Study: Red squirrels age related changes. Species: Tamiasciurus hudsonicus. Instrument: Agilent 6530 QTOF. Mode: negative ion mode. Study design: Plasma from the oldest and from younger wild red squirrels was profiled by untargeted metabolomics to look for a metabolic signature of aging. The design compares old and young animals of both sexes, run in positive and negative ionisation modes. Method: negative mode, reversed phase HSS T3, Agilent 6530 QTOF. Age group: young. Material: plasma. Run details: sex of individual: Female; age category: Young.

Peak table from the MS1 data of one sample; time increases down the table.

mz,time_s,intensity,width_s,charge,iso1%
311.222,1136,3.1e3,6,1,15
213.149,1137,6.2e3,5,1,15
290.118,1137,2.4e3,5,1,27
635.344,1137,2.1e3,10,-,-
331.248,1138,3.3e3,4,-,-
521.241,1138,2.1e3,6,1,40
207.051,1138,1.7e3,25,-,-
636.318,1139,2.9e3,6,-,-
646.341,1139,4.8e3,6,1,42
611.380,1139,1.7e3,7,1,38
287.612,1140,2.0e3,83,-,-
266.103,1141,2.7e3,5,-,-
475.285,1141,4.5e3,5,1,33
242.946,1141,1.7e3,16,-,-
102.956,1141,1.7e3,34,-,-
417.229,1142,3.3e3,5,1,30
435.225,1142,2.3e3,2,1,31
639.370,1143,2.4e3,5,1,51
351.253,1144,9.5e3,4,1,29
433.188,1144,4.5e3,5,1,26
583.218,1144,1.9e3,4,1,32
531.310,1144,1.0e4,5,1,32
627.286,1144,3.6e3,5,1,44
119.908,1145,1.8e3,35,-,-
413.218,1145,3.6e3,5,1,23
435.205,1146,5.1e3,6,1,28
211.134,1146,1.6e3,5,-,-
331.247,1146,2.9e3,4,1,17
333.207,1146,2.8e3,5,-,-
439.194,1147,1.7e3,6,1,28
351.246,1147,2.9e3,5,-,-
399.203,1148,1.2e4,7,1,25
556.323,1148,2.3e3,4,-,-
496.272,1149,1.8e3,11,1,36
495.259,1149,2.8e3,6,-,-
509.275,1150,2.2e3,8,1,36
299.166,1151,1.7e3,4,-,-
395.208,1152,9.9e3,5,1,26
452.300,1152,2.4e3,5,1,32
387.285,1153,1.9e3,5,1,28
343.248,1153,2.6e3,12,1,28
467.224,1154,2.3e3,5,-,-
657.313,1154,3.3e3,9,-,-
493.245,1155,5.4e3,10,1,34
313.236,1156,2.7e3,8,-,-
351.215,1156,1.9e3,5,-,-
499.326,1156,1.7e3,4,-,-
435.202,1157,7.4e3,6,1,28
407.185,1157,2.7e3,5,1,30
429.166,1157,1.7e3,5,-,-
411.203,1157,2.7e3,6,-,-
439.195,1158,3.7e3,6,1,26
239.067,1158,2.1e3,6,-,-
489.341,1159,2.8e3,4,1,32
625.359,1159,2.3e3,18,-,-
315.197,1159,3.3e3,5,1,21
331.247,1160,2.3e3,5,1,22
335.221,1161,2.9e3,7,-,-
257.176,1161,1.1e4,4,1,19
471.243,1161,3.7e3,21,-,-
445.245,1161,3.1e3,6,-,-
484.289,1162,7.5e3,4,1,30
541.167,1163,2.9e3,5,-,-
542.175,1163,2.7e3,4,-,-
544.173,1163,1.8e3,4,-,-
516.228,1163,6.3e3,4,1,41
400.206,1163,3.5e3,10,-,-
543.171,1163,2.5e3,4,-,-
479.292,1163,1.7e3,4,-,-
507.213,1164,2.7e3,8,-,-
433.245,1164,1.9e3,5,-,-
837.427,1165,6.0e3,5,1,46
567.176,1165,4.4e3,7,1,52
261.185,1165,2.7e3,5,1,19
500.216,1165,2.6e3,4,-,-
459.199,1165,2.3e3,7,-,-
549.204,1165,2.2e3,4,1,34
919.408,1165,1.9e3,4,1,42
959.397,1165,1.9e3,5,1,56
965.410,1166,3.8e3,6,1,57
562.084,1166,3.4e3,5,1,51
527.183,1166,1.8e3,7,1,39
928.356,1166,1.8e3,5,1,94
520.142,1166,2.5e3,6,-,-
955.384,1166,2.0e3,6,1,58
582.140,1166,2.0e3,4,1,38
495.177,1167,1.1e4,8,1,29
573.193,1167,5.4e3,8,1,28
551.320,1168,3.1e3,5,-,-
563.161,1168,2.3e3,8,-,-
383.185,1168,1.6e3,4,-,-
315.196,1168,8.5e3,5,1,26
771.433,1168,1.7e3,4,1,46
641.179,1168,1.7e3,9,1,36
496.268,1169,1.9e3,10,-,-
369.184,1169,2.1e3,5,-,-
430.280,1170,2.9e3,9,-,-
465.161,1170,2.5e3,13,-,-
628.315,1171,3.6e3,6,1,38
463.209,1171,1.9e3,12,-,-
630.327,1172,8.2e3,5,1,30
627.374,1172,2.7e3,5,-,-
443.192,1172,1.7e3,13,-,-
625.359,1173,3.9e3,7,1,38
160.841,1174,2.4e3,33,-,-
546.297,1174,2.3e3,5,1,27
477.251,1174,1.8e3,7,1,39
517.246,1174,3.9e3,5,1,37
313.238,1174,3.3e3,9,1,27
465.166,1174,2.0e3,4,-,-
311.222,1175,5.2e3,6,1,23
331.193,1175,1.8e3,5,1,34
498.290,1176,4.2e3,12,-,-
637.360,1176,3.5e3,6,1,42
315.252,1177,2.5e3,7,1,24
551.325,1177,1.8e3,5,1,26
301.202,1177,6.6e3,5,1,21
580.324,1178,2.1e3,5,1,37
180.973,1180,2.6e3,53,-,-
479.189,1180,2.7e3,8,1,31
496.274,1180,2.6e3,19,-,-
333.207,1181,1.2e4,5,-,-
995.660,1181,3.0e3,3,1,62
611.374,1181,2.7e3,5,-,-
401.196,1181,2.0e3,6,-,-
287.223,1181,2.3e3,5,1,24
581.218,1181,2.1e3,5,1,42
594.349,1182,2.2e3,5,1,46
531.225,1183,4.4e3,5,1,29
161.045,1183,1.7e3,96,-,-
359.207,1184,9.1e3,6,1,24
242.945,1184,1.7e3,15,-,-
604.326,1184,6.8e3,5,1,37
317.212,1184,3.7e3,3,1,22
505.302,1184,3.2e3,5,1,37
371.206,1185,2.5e3,15,1,21
577.231,1185,2.1e3,5,1,32
384.219,1186,2.9e3,5,-,-
592.369,1187,2.3e3,6,1,48
513.297,1187,1.8e3,5,-,-
523.327,1187,4.2e3,4,1,29
311.216,1187,3.2e3,3,-,-
383.207,1187,2.6e3,5,-,-
162.838,1187,2.4e3,33,-,-
315.199,1187,2.2e3,4,1,28
479.192,1188,6.9e3,5,1,28
443.190,1188,3.4e3,8,1,23
447.178,1188,2.4e3,4,-,-
175.024,1188,6.8e3,17,-,-
469.162,1188,2.6e3,6,1,30
493.301,1189,1.9e3,4,1,35
507.262,1189,2.0e3,10,1,37
233.155,1191,4.3e3,5,1,25
481.156,1191,2.8e3,10,1,28
395.208,1191,9.3e3,5,1,26
345.228,1191,1.9e3,4,-,-
313.238,1192,4.1e3,11,1,18
417.323,1192,2.8e3,4,-,-
307.153,1192,2.1e3,5,-,-
351.087,1192,1.1e4,5,1,25
604.330,1193,6.6e3,5,1,37
102.955,1194,1.8e3,13,-,-
164.926,1194,1.7e3,51,-,-
174.955,1195,6.6e3,54,-,-
267.196,1196,4.4e3,5,-,-
401.198,1197,1.7e3,5,1,35
621.364,1198,8.0e3,5,1,44
397.223,1198,2.3e3,6,1,30
277.180,1198,7.8e3,5,1,19
359.208,1198,6.3e3,5,1,25
483.242,1198,4.2e3,7,1,35
433.256,1198,3.3e3,6,1,26
229.180,1199,3.7e3,5,-,-
418.264,1199,1.9e3,4,-,-
613.305,1200,1.8e3,14,-,-
477.168,1200,1.6e3,5,1,33
483.234,1200,4.5e3,4,-,-
542.333,1200,2.8e3,6,1,48
695.422,1201,5.2e3,4,1,44
405.167,1201,4.7e3,5,1,24
383.187,1201,3.6e3,5,1,18
717.405,1201,2.1e3,4,1,53
640.181,1201,1.9e3,6,1,38
100.934,1201,1.0e4,53,-,-
604.203,1201,4.2e3,6,1,43
651.485,1201,3.8e3,4,1,44
110.976,1201,1.9e3,28,-,-
287.222,1201,1.9e3,5,-,-
624.262,1202,1.8e3,5,1,54
315.247,1202,1.8e3,9,1,26
611.290,1202,2.7e3,6,1,55
611.374,1203,2.0e3,6,1,43
413.218,1203,1.1e4,6,1,25
131.945,1204,2.1e3,52,-,-
288.620,1206,5.6e3,51,-,-
207.836,1206,2.0e3,14,-,-
242.947,1206,1.7e3,19,-,-
371.207,1207,3.0e3,5,-,-
163.897,1207,2.1e3,48,-,-
144.923,1208,4.1e3,51,-,-
